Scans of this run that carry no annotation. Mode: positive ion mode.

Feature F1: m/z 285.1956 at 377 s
ion 153.073: 0.11, ion 173.060: 0.36, ion 182.077: 0.13, ion 197.098: 0.33, ion 200.083: 0.16, ion 215.108: 1.00
ion 225.128: 0.25, ion 227.099: 0.15, ion 243.140: 0.15, ion 267.177: 0.14

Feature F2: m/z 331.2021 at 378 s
ion 173.061: 0.24, ion 191.108: 0.27, ion 197.097: 0.23, ion 215.108: 1.00, ion 216.111: 0.15, ion 225.129: 0.30
ion 229.124: 0.18, ion 243.138: 0.23, ion 267.175: 0.35, ion 285.185: 0.40

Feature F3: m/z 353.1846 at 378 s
ion 81.072: 0.07, ion 107.089: 0.05, ion 119.088: 0.05, ion 243.213: 0.07, ion 247.937: 0.05, ion 261.223: 0.06
ion 270.976: 0.05, ion 275.228: 0.05, ion 307.166: 1.00, ion 308.170: 0.24

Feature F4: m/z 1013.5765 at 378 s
ion 353.173: 1.00, ion 354.176: 0.17, ion 371.184: 0.11, ion 683.354: 0.04

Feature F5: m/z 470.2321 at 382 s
ion 163.040: 0.35, ion 175.077: 0.22, ion 187.076: 0.14, ion 189.092: 0.33, ion 196.063: 0.20, ion 205.048: 0.23
ion 229.125: 0.16, ion 235.100: 0.14, ion 257.155: 1.00, ion 258.159: 0.19

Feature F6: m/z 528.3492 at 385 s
ion 201.165: 0.14, ion 211.150: 0.13, ion 215.181: 0.23, ion 229.160: 0.14, ion 236.093: 0.36, ion 321.258: 0.24
ion 339.268: 0.49, ion 340.271: 0.13, ion 492.310: 1.00, ion 493.314: 0.33

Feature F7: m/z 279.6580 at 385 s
ion 104.110: 0.13, ion 125.001: 0.55, ion 154.942: 0.19, ion 165.010: 0.16, ion 172.956: 0.23, ion 181.026: 0.22
ion 184.075: 1.00, ion 190.963: 0.27, ion 216.978: 0.57, ion 240.102: 0.20

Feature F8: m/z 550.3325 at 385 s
ion 184.073: 0.32, ion 339.266: 0.06, ion 492.315: 0.12, ion 506.331: 0.07, ion 514.292: 0.09, ion 530.257: 0.08
ion 532.303: 1.00, ion 533.306: 0.47, ion 534.312: 0.10, ion 548.272: 0.13

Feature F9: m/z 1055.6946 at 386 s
ion 339.268: 0.09, ion 492.311: 1.00, ion 493.313: 0.35, ion 494.318: 0.06, ion 510.321: 0.30, ion 511.323: 0.09
ion 528.333: 0.21, ion 529.335: 0.07

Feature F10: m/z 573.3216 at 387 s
ion 98.984: 0.06, ion 155.011: 0.15, ion 239.237: 0.04, ion 261.038: 0.04, ion 313.274: 1.00, ion 314.277: 0.20

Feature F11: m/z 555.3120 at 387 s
ion 95.088: 0.07, ion 97.102: 0.05, ion 98.985: 0.13, ion 109.103: 0.08, ion 155.011: 1.00, ion 156.018: 0.05
ion 239.237: 0.10, ion 313.274: 0.30, ion 314.279: 0.05, ion 552.326: 0.06

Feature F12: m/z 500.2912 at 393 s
ion 120.966: 0.08, ion 195.004: 0.14, ion 337.206: 0.05, ion 337.272: 0.41, ion 338.284: 0.10, ion 377.268: 0.06
ion 439.224: 0.21, ion 457.231: 1.00, ion 458.233: 0.19, ion 473.197: 0.23

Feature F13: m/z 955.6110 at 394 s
ion 216.063: 0.09, ion 263.235: 0.07, ion 337.274: 1.00, ion 338.276: 0.22, ion 417.245: 0.05, ion 460.279: 0.20
ion 461.276: 0.05, ion 478.291: 0.60, ion 479.298: 0.17, ion 622.029: 0.08

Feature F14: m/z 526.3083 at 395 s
ion 105.071: 0.21, ion 131.085: 0.21, ion 133.103: 0.17, ion 143.086: 0.14, ion 145.102: 0.15, ion 165.092: 0.23
ion 354.275: 0.45, ion 385.273: 1.00, ion 386.276: 0.25, ion 481.234: 0.50

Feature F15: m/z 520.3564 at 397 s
ion 104.108: 0.15, ion 125.000: 0.05, ion 184.074: 1.00, ion 185.077: 0.05, ion 502.328: 0.04

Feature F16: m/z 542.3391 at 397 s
ion 104.108: 0.25, ion 146.983: 0.20, ion 184.075: 0.07, ion 337.274: 0.14, ion 338.277: 0.03, ion 483.248: 1.00
ion 484.251: 0.24, ion 485.254: 0.03

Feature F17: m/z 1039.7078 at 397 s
ion 104.108: 0.09, ion 184.075: 0.21, ion 502.329: 0.05, ion 520.340: 1.00, ion 521.343: 0.26, ion 522.347: 0.04

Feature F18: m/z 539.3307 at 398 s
ion 104.108: 0.39, ion 146.982: 0.19, ion 184.076: 0.06, ion 240.100: 0.04, ion 337.206: 0.07, ion 337.273: 0.19
ion 473.198: 0.09, ion 483.248: 1.00, ion 484.253: 0.07, ion 502.329: 0.09

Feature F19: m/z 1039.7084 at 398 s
ion 104.108: 0.11, ion 184.075: 0.25, ion 502.330: 0.05, ion 520.340: 1.00, ion 521.343: 0.26, ion 522.346: 0.04

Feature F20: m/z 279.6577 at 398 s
ion 104.107: 0.41, ion 112.992: 0.17, ion 125.001: 0.22, ion 149.017: 0.16, ion 162.947: 0.15, ion 172.953: 0.13
ion 184.075: 1.00, ion 190.965: 0.39, ion 198.970: 0.23, ion 216.980: 0.54

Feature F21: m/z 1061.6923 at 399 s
ion 104.108: 0.44, ion 184.075: 0.25, ion 483.249: 0.45, ion 484.253: 0.08, ion 520.340: 0.65, ion 521.343: 0.13
ion 542.322: 1.00, ion 543.326: 0.26, ion 544.339: 0.56, ion 545.342: 0.12

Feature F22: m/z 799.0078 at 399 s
ion 104.108: 1.00, ion 105.113: 0.07, ion 184.073: 0.18, ion 473.206: 0.09, ion 483.249: 0.38, ion 484.248: 0.06
ion 502.329: 0.14, ion 520.339: 0.15, ion 542.322: 0.25, ion 543.322: 0.07

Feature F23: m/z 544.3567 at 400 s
ion 104.108: 0.17, ion 125.001: 0.05, ion 184.074: 1.00, ion 185.078: 0.06, ion 483.248: 0.06

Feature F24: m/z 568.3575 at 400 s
ion 104.108: 0.21, ion 125.001: 0.05, ion 146.983: 0.05, ion 184.075: 1.00, ion 185.077: 0.05, ion 507.247: 0.24
ion 508.251: 0.08

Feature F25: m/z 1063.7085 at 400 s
ion 104.108: 0.33, ion 184.075: 0.62, ion 483.250: 0.07, ion 502.329: 0.05, ion 520.341: 1.00, ion 521.343: 0.23
ion 526.327: 0.05, ion 542.320: 0.13, ion 544.341: 0.93, ion 545.343: 0.25

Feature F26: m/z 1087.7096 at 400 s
ion 104.108: 0.31, ion 184.074: 0.38, ion 507.253: 0.08, ion 520.338: 0.10, ion 542.321: 0.11, ion 544.340: 1.00
ion 545.343: 0.31, ion 546.349: 0.06, ion 566.322: 0.12, ion 568.339: 0.08

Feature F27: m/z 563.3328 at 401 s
ion 86.098: 0.09, ion 104.107: 0.45, ion 146.984: 0.25, ion 184.074: 0.18, ion 343.193: 0.08, ion 463.229: 0.06
ion 479.190: 0.07, ion 497.205: 0.07, ion 507.249: 1.00, ion 526.319: 0.13

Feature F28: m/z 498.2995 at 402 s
ion 98.984: 0.09, ion 144.079: 0.16, ion 155.011: 0.14, ion 165.091: 0.05, ion 173.023: 0.17, ion 184.076: 0.25
ion 239.239: 0.09, ion 313.273: 1.00, ion 314.278: 0.23, ion 326.269: 0.06

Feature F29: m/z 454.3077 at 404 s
ion 98.985: 0.08, ion 109.102: 0.06, ion 121.101: 0.04, ion 155.012: 0.17, ion 201.167: 0.05, ion 239.238: 0.05
ion 257.250: 0.07, ion 282.279: 0.11, ion 313.273: 1.00, ion 314.277: 0.22

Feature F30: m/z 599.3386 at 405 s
ion 98.984: 0.06, ion 109.103: 0.04, ion 149.137: 0.06, ion 155.016: 0.12, ion 261.039: 0.06, ion 265.254: 0.13
ion 335.083: 0.05, ion 339.290: 1.00, ion 340.293: 0.26, ion 476.310: 0.06

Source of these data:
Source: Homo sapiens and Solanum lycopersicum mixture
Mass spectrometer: maXis
Preparation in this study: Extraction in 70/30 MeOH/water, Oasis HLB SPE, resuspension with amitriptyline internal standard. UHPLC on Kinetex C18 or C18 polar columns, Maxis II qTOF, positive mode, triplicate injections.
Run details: extract: 70/30 methanol/water, SPE Oasis HLB; material: mixture of human serum (NIST SRM 1950), human fecal extracts and tomato seedling extract; serum percent: 50
Dataset: Gradient benchmark dataset for ordination methods (q-TOF data only)
